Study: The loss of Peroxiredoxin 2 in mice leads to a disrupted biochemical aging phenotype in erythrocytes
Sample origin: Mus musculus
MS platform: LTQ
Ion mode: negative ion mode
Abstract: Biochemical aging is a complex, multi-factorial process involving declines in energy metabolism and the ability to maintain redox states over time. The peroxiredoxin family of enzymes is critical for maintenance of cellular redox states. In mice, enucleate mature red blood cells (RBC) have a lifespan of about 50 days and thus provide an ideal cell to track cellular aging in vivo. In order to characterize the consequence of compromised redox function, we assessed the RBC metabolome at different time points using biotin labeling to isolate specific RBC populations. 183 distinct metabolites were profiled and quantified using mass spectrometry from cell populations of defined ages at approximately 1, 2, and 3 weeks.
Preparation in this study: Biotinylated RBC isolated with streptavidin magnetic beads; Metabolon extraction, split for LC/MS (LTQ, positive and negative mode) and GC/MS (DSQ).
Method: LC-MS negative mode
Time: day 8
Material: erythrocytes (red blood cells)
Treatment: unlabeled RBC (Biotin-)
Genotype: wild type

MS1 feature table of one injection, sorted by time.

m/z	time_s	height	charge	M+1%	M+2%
324.3	334	5.3e3	-	-	-
716.5	334	5.3e3	-	-	-
733.6	334	4.3e3	-	-	-
582.7	334	4.1e3	-	-	-
745.9	334	3.7e3	-	-	-
373.3	335	1.4e4	-	-	-
624.1	335	1.1e4	-	-	-
375.3	335	1.1e4	-	-	-
221.2	335	9.9e3	-	-	-
653.9	335	9.6e3	-	-	-
693.2	335	7.2e3	-	-	-
328.4	335	7.2e3	-	-	-
395.4	335	6.9e3	-	-	-
174.2	335	6.5e3	-	-	-
209.2	335	5.4e3	-	-	-
451.5	335	5.2e3	-	-	-
220.2	335	4.8e3	-	-	-
547.4	335	3.9e3	-	-	-
421.3	335	8.6e3	-	-	-
450.4	335	7.7e3	-	-	-
329.5	335	7.6e3	-	-	-
618.6	335	7.6e3	-	-	-
376.3	335	7.6e3	-	-	-
411.4	335	5.7e3	-	-	-
195.1	335	4.9e3	-	-	-
656.4	335	3.5e3	-	-	-
643.6	336	9.8e3	-	-	-
552.5	336	9.4e3	-	-	-
555.7	336	8.3e3	-	-	-
660.5	336	7.8e3	-	-	-
460.5	336	7.4e3	-	-	-
836.8	336	6.8e3	-	-	-
847.8	336	6.8e3	-	-	-
515.5	336	6.2e3	-	-	-
178.1	336	5.2e3	-	-	-
457.1	336	5.1e3	-	-	-
588.5	336	4.2e3	-	-	-
680.7	336	3.9e3	-	-	-
737.2	336	3.2e3	-	-	-
358.3	336	1.3e4	-	-	-
